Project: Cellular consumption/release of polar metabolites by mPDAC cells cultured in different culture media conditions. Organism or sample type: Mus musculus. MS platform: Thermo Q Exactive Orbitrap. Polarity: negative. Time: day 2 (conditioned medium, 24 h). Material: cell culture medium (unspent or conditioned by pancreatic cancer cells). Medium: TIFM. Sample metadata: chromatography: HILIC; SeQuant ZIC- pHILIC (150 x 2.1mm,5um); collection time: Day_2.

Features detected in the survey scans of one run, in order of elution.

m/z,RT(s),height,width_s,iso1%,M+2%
359.137,491,1.8e5,6,-,-
118.042,491,1.5e5,16,-,-
637.937,491,1.4e5,15,-,-
191.053,491,1.3e5,15,-,-
312.163,491,1.1e5,13,-,-
381.119,491,9.9e4,16,-,-
202.050,491,9.1e4,14,-,-
89.044,491,8.5e4,8,-,-
865.176,491,8.3e4,21,-,-
271.339,491,6.9e4,7,-,-
222.052,491,6.8e4,19,-,-
523.371,491,6.6e4,11,-,-
384.523,491,6.2e4,14,-,-
158.588,491,5.9e4,14,-,-
261.031,491,5.7e4,12,-,-
241.097,491,5.7e4,9,-,-
345.181,491,5.2e4,19,-,-
184.704,491,5.2e4,14,-,-
484.229,491,5.0e4,11,-,-
469.737,491,5.0e4,18,-,-
159.547,491,4.9e4,11,-,-
829.248,491,4.9e4,9,-,-
86.409,491,4.6e4,12,-,-
121.884,491,4.3e4,12,-,-
638.229,491,4.2e4,9,-,-
121.235,491,4.0e4,6,-,-
102.876,491,3.9e4,15,-,-
152.924,491,3.9e4,18,-,-
88.799,491,3.9e4,15,-,-
107.594,491,3.9e4,11,-,-
75.477,491,3.7e4,9,-,-
85.179,491,2.9e4,8,-,-
156.098,492,2.5e5,14,-,-
417.141,492,1.4e5,16,-,-
477.242,492,1.2e5,12,-,-
154.072,492,9.7e4,15,-,-
334.981,492,8.8e4,9,-,-
189.079,492,8.0e4,24,-,-
398.134,492,8.0e4,18,-,-
262.051,492,6.8e4,18,-,-
335.149,492,6.1e4,15,-,-
179.036,492,5.9e4,20,-,-
188.430,492,5.9e4,8,-,-
304.064,492,5.9e4,9,-,-
668.036,492,5.7e4,8,-,-
556.218,492,5.3e4,9,-,-
211.733,492,4.7e4,12,-,-
167.012,492,4.5e4,11,-,-
119.312,492,4.3e4,15,-,-
118.993,492,4.3e4,49,-,-
395.754,492,4.3e4,9,-,-
146.693,492,4.2e4,19,-,-
115.968,492,3.7e4,16,-,-
74.843,492,3.7e4,15,-,-
130.846,492,3.6e4,14,-,-
115.922,492,3.6e4,15,-,-
90.446,492,3.5e4,16,-,-
255.235,494,1.8e5,95,-,-
156.100,494,1.7e5,13,-,-
343.134,494,1.1e5,15,-,-
662.401,494,8.1e4,18,-,-
238.130,494,8.1e4,23,-,-
159.545,494,8.1e4,13,-,-
294.400,494,6.6e4,13,-,-
319.145,494,5.7e4,16,-,-
115.003,494,5.7e4,15,-,-
138.019,494,5.1e4,9,-,-
245.159,494,4.3e4,12,-,-
91.041,494,4.3e4,37,-,-
97.521,494,3.9e4,16,-,-
73.602,494,3.9e4,7,-,-
94.773,494,3.7e4,18,-,-
129.040,494,3.7e4,13,-,-
261.006,494,3.6e4,8,-,-
74.024,495,2.3e5,14,-,-
273.103,495,1.3e5,9,-,-
261.053,495,1.3e5,20,-,-
94.978,495,8.6e4,25,-,-
323.050,495,6.6e4,16,-,-
85.198,495,6.2e4,14,-,-
293.178,495,5.6e4,79,-,-
502.107,495,4.9e4,11,-,-
98.815,495,4.8e4,8,-,-
91.031,495,4.2e4,9,-,-
98.811,495,3.9e4,18,-,-
328.167,495,3.9e4,9,-,-
312.353,495,3.8e4,7,-,-
74.215,495,3.6e4,5,-,-
132.924,496,1.4e5,157,-,-
503.104,496,1.2e5,22,-,-
269.089,496,1.1e5,9,-,-
284.026,496,6.4e4,20,-,-
282.002,496,5.2e4,18,-,-
265.150,496,3.4e4,20,-,-
384.166,497,5.6e4,6,-,-
304.018,497,4.7e4,7,-,-
123.990,497,3.4e4,9,-,-
212.025,497,3.2e4,11,-,-
238.004,498,2.1e5,26,-,-
149.047,498,1.2e5,15,-,-
184.063,498,9.3e4,61,-,-
165.021,498,6.8e4,65,-,-
105.937,498,4.8e4,39,-,-
468.258,498,3.8e4,8,-,-
167.015,498,3.7e4,8,-,-
256.238,498,3.6e4,19,-,-
303.987,498,3.2e4,8,-,-
107.935,498,3.1e4,8,-,-
301.128,499,1.1e5,9,-,-
156.090,499,8.6e4,6,-,-
208.995,499,6.8e4,9,-,-
225.073,499,5.5e4,7,-,-
135.046,499,4.2e4,19,-,-
80.966,499,4.1e4,18,-,-
159.491,499,3.7e4,8,-,-
359.980,499,3.6e4,7,-,-
244.967,499,3.4e4,44,-,-
181.102,499,2.1e4,5,-,-
227.080,501,2.5e5,12,-,-
304.983,501,1.3e5,8,-,-
147.031,501,7.2e4,65,-,-
173.058,501,7.0e4,11,-,-
311.171,501,6.1e4,64,-,-
81.046,501,2.9e4,12,-,-
337.036,502,2.5e5,15,-,-
416.010,502,2.0e5,17,-,-
354.035,502,1.4e5,13,-,-
278.987,502,1.1e5,12,-,-
415.014,502,5.2e4,17,-,-
423.931,502,5.1e4,10,-,-
152.031,502,2.6e4,14,-,-
113.000,502,2.4e4,37,-,-
401.046,502,2.2e4,8,-,-
286.973,503,6.0e4,10,-,-
294.024,503,5.1e4,13,-,-
124.008,503,4.7e4,8,-,-
162.042,503,4.3e4,13,-,-
249.079,503,4.0e4,12,-,-
511.998,503,3.9e4,13,-,-
137.942,503,3.0e4,23,-,-
157.052,503,2.9e4,26,-,-
75.009,503,2.9e4,43,-,-
151.064,503,2.2e4,11,-,-
276.014,504,1.0e5,18,-,-
256.061,504,2.2e4,10,-,-
417.010,505,3.7e4,19,-,-
493.987,505,3.6e4,17,-,-
172.966,505,3.3e4,12,-,-
302.675,505,2.9e4,15,-,-
196.905,507,5.2e4,31,-,-
160.099,507,2.7e4,14,-,-
283.081,507,2.6e4,14,-,-
116.961,507,2.0e4,35,-,-
101.025,508,2.1e5,13,-,-
192.913,508,5.9e4,33,-,-
172.063,508,3.5e4,11,-,-
143.109,508,2.4e4,41,-,-
344.130,509,7.0e4,14,-,-
141.018,509,5.4e4,10,-,-
159.067,509,4.2e4,30,-,-
237.952,509,3.9e4,29,-,-
102.856,509,2.0e4,5,-,-
195.908,510,1.6e5,37,-,-
185.008,510,4.7e4,11,-,-
349.727,510,2.5e4,11,-,-
170.084,510,2.1e4,20,-,-
277.089,511,4.2e4,12,-,-
225.001,511,3.0e4,10,-,-
302.003,511,3.0e4,24,-,-
87.046,511,2.7e4,28,-,-
362.061,511,2.6e4,25,-,-
343.066,511,2.3e4,25,-,-
211.051,513,7.4e4,12,-,-
155.948,513,5.5e4,26,-,-
438.988,513,3.2e4,14,-,-
274.883,513,2.9e4,32,-,-
246.983,513,2.6e4,11,-,-
188.114,513,2.5e4,8,-,-
73.030,513,2.5e4,17,-,-
130.052,513,2.4e4,29,-,-
411.093,514,9.1e4,27,-,-
113.025,514,3.9e4,19,-,-
358.883,514,3.5e4,26,-,-
85.030,514,2.4e4,42,-,-
186.108,514,2.4e4,11,-,-
179.058,515,1.6e5,18,-,-
361.010,515,1.0e5,14,-,-
137.988,515,8.4e4,19,-,-
236.955,515,5.6e4,30,-,-
136.045,515,5.5e4,15,-,-
286.061,515,5.1e4,12,-,-
184.970,515,4.7e4,38,-,-
145.985,515,2.0e4,32,-,-
181.083,516,2.3e5,11,-,-
207.032,516,1.8e5,13,13,-
162.962,516,4.3e4,35,-,-
120.058,516,4.3e4,13,-,-
90.029,516,2.0e4,16,-,-
234.924,517,8.8e4,29,-,-
184.090,517,5.4e4,11,-,-
242.054,517,5.3e4,15,-,-
172.953,517,4.3e4,20,-,-
190.074,517,4.1e4,13,-,-
637.930,517,3.3e4,17,-,-
115.004,517,3.3e4,7,-,-
122.026,517,2.3e4,27,-,-
334.994,518,5.2e4,12,-,-
356.053,518,4.7e4,12,-,-
143.036,518,3.8e4,36,-,-
316.984,518,3.7e4,11,-,-
283.032,518,3.5e4,14,-,-
175.063,518,3.3e4,24,-,-
71.014,518,2.4e4,20,-,-
137.026,518,2.1e4,19,-,-
308.998,520,1.8e5,12,16,-
136.034,520,6.1e4,11,-,-
313.011,520,6.0e4,11,-,-
350.863,520,4.4e4,24,-,-
326.144,520,2.8e4,10,-,-
300.104,520,2.5e4,12,-,-
406.906,520,2.5e4,33,-,-
239.006,520,2.1e4,10,-,-
272.885,521,1.9e5,35,-,-
233.926,521,1.3e5,30,-,-
313.934,521,1.2e5,29,-,-
290.091,521,7.7e4,13,17,-
273.885,521,6.3e4,20,-,-
159.042,521,3.5e4,10,-,-
434.031,521,2.9e4,12,-,-
175.956,521,2.7e4,31,-,-
164.040,522,2.3e5,12,9,-
338.007,522,1.6e5,11,26,16
292.894,522,9.8e4,25,-,-
122.969,522,6.4e4,37,-,-
135.946,522,6.3e4,45,-,-
312.901,522,4.9e4,24,-,-
421.002,522,4.2e4,11,-,-
134.974,522,3.9e4,27,-,-
386.976,522,3.8e4,11,-,-
94.990,522,3.6e4,14,-,-
485.138,522,3.1e4,21,-,-
204.915,522,2.8e4,17,-,-
276.024,522,2.7e4,17,-,-
171.053,522,2.5e4,10,-,-
415.985,522,2.2e4,11,-,-
172.937,522,2.2e4,18,-,-
94.994,522,2.2e4,30,-,-
294.891,522,2.0e4,12,-,-
314.933,522,2.0e4,16,-,-
141.925,522,2.0e4,27,-,-
102.057,523,1.7e5,17,-,-
78.919,523,8.8e4,12,-,-
94.984,523,7.7e4,20,-,-
115.034,523,5.9e4,7,-,-
277.966,523,5.5e4,33,-,-
156.945,523,4.4e4,26,-,-
296.085,523,4.4e4,11,-,-
106.070,523,3.4e4,14,-,-
414.879,523,3.2e4,23,-,-
233.976,523,3.0e4,26,-,-
412.095,523,2.4e4,26,-,-
173.083,524,9.9e4,12,-,-
228.934,524,6.3e4,25,-,-
194.942,524,4.8e4,36,-,-
293.893,524,2.5e4,23,-,-
340.989,526,8.8e4,10,-,-
298.916,526,6.8e4,29,-,-
212.053,526,5.3e4,13,-,-
172.952,526,4.6e4,25,-,-
94.990,526,3.5e4,6,-,-
352.040,526,2.8e4,7,-,-
398.876,526,2.7e4,23,-,-
334.951,526,2.2e4,6,-,-
182.033,527,7.7e4,8,-,-
311.904,527,7.7e4,23,-,-
94.972,527,5.9e4,5,-,-
244.096,527,5.8e4,16,-,-
166.015,527,5.7e4,10,-,-
169.851,527,4.7e4,7,-,-
167.853,527,3.5e4,6,-,-
206.952,527,2.5e4,18,-,-
96.986,528,9.1e4,75,-,-
260.982,528,7.7e4,19,-,-
216.020,528,7.0e4,8,-,-
233.108,528,6.6e4,8,-,-
370.872,528,5.0e4,22,-,-
335.052,528,4.1e4,7,-,-
187.094,528,4.0e4,11,-,-
294.906,528,3.1e4,18,-,-
222.767,528,2.5e4,6,-,-
389.986,528,2.2e4,5,-,-
376.894,528,2.0e4,24,-,-
188.941,529,1.1e5,36,-,-
258.984,529,9.8e4,12,-,-
94.978,529,8.7e4,19,-,-
178.074,529,8.2e4,11,-,-
77.015,529,4.7e4,27,-,-
199.956,529,2.3e4,33,-,-
290.896,529,2.1e4,30,-,-
236.006,530,2.4e5,10,-,-
334.859,530,6.7e4,13,-,-
178.817,530,4.9e4,12,-,-
260.733,530,4.5e4,6,-,-
320.898,530,3.2e4,26,-,-
408.842,532,9.0e4,10,16,72
218.780,532,5.5e4,7,-,-
248.947,532,5.2e4,10,-,-
246.949,532,4.8e4,12,-,-
176.819,532,3.1e4,12,-,-
256.881,533,2.1e5,13,-,-
214.785,533,1.1e5,7,-,-
216.782,533,9.2e4,7,-,-
251.065,533,8.5e4,14,-,-
181.073,533,7.5e4,13,-,-
312.853,533,7.1e4,12,-,-
314.851,533,6.4e4,12,-,-
212.787,533,5.2e4,7,-,-
115.004,533,3.6e4,22,-,-
215.784,533,2.7e4,5,-,-
180.815,533,2.6e4,10,-,-
74.994,533,2.2e4,35,-,-
127.898,533,2.1e4,6,-,-
179.020,534,3.2e4,6,-,-
290.993,535,1.1e5,10,-,-
138.972,535,5.1e4,81,-,-
262.998,535,4.3e4,10,-,-
180.928,535,2.8e4,5,-,-
168.838,536,2.5e5,11,-,-
172.832,536,2.0e5,10,-,-
174.908,536,1.3e5,13,-,-
255.824,536,6.8e4,5,-,-
261.000,536,6.3e4,8,-,-
214.997,536,6.0e4,7,-,-
169.835,538,1.5e5,12,-,-
176.906,538,1.3e5,14,-,-
288.995,538,1.1e5,12,-,-
149.047,538,5.4e4,11,-,-
191.058,538,5.1e4,14,-,-
159.846,538,4.4e4,8,-,-
138.876,538,2.2e4,8,-,-
198.081,539,1.5e5,13,-,-
167.838,539,1.1e5,12,-,-
174.831,539,8.4e4,11,-,-
208.922,539,7.6e4,5,-,-
338.032,539,7.3e4,10,-,-
210.923,539,6.9e4,8,-,-
171.833,539,6.8e4,13,-,-
161.844,539,6.2e4,7,-,-
201.078,539,5.9e4,5,-,-
269.903,539,5.3e4,10,-,-
346.882,539,5.2e4,10,-,-
176.828,539,3.2e4,8,-,-
177.846,539,3.1e4,7,-,-
188.419,539,3.1e4,5,-,-
157.125,539,2.6e4,13,-,-
194.053,540,1.9e5,20,-,-
270.900,540,1.7e5,11,-,-
366.889,540,1.4e5,14,-,-
285.048,540,9.1e4,10,-,-
637.923,540,8.0e4,7,-,-
201.804,540,6.8e4,25,-,-
553.697,540,5.5e4,5,-,-
132.901,540,5.2e4,23,-,-
215.058,540,3.4e4,13,-,-
81.197,540,2.3e4,8,-,-
135.896,541,1.3e5,24,-,-
313.043,541,1.2e5,11,-,-
162.844,541,1.1e5,16,-,-
252.069,541,1.1e5,18,-,-
96.959,541,9.5e4,5,-,-
164.841,541,8.5e4,13,-,-
365.892,541,7.4e4,22,-,-
242.105,541,6.7e4,8,-,-
166.837,541,5.7e4,7,-,-
329.155,541,5.5e4,20,-,-
865.169,541,5.3e4,10,-,-
188.094,541,5.1e4,20,-,-
275.100,541,3.9e4,6,-,-
136.879,541,3.2e4,8,-,-
351.060,542,2.2e5,8,-,-
114.032,542,1.7e5,11,-,-
273.103,542,1.5e5,19,-,-
158.035,542,1.4e5,11,-,-
423.940,542,9.3e4,24,-,-
97.005,542,7.9e4,12,-,-
166.027,542,7.0e4,7,-,-
227.080,542,4.7e4,8,-,-
138.021,542,4.4e4,10,-,-
85.195,542,3.8e4,8,-,-
310.930,542,3.8e4,7,-,-
363.026,542,3.6e4,6,-,-
74.215,542,2.7e4,11,-,-
96.957,544,2.1e5,20,-,-
96.984,544,1.9e5,7,-,-
390.889,544,1.5e5,13,-,-
98.963,544,1.5e5,14,-,-
423.928,544,1.0e5,13,-,-
118.953,544,7.5e4,20,-,-
234.058,544,6.3e4,20,-,-
316.905,544,5.3e4,14,-,-
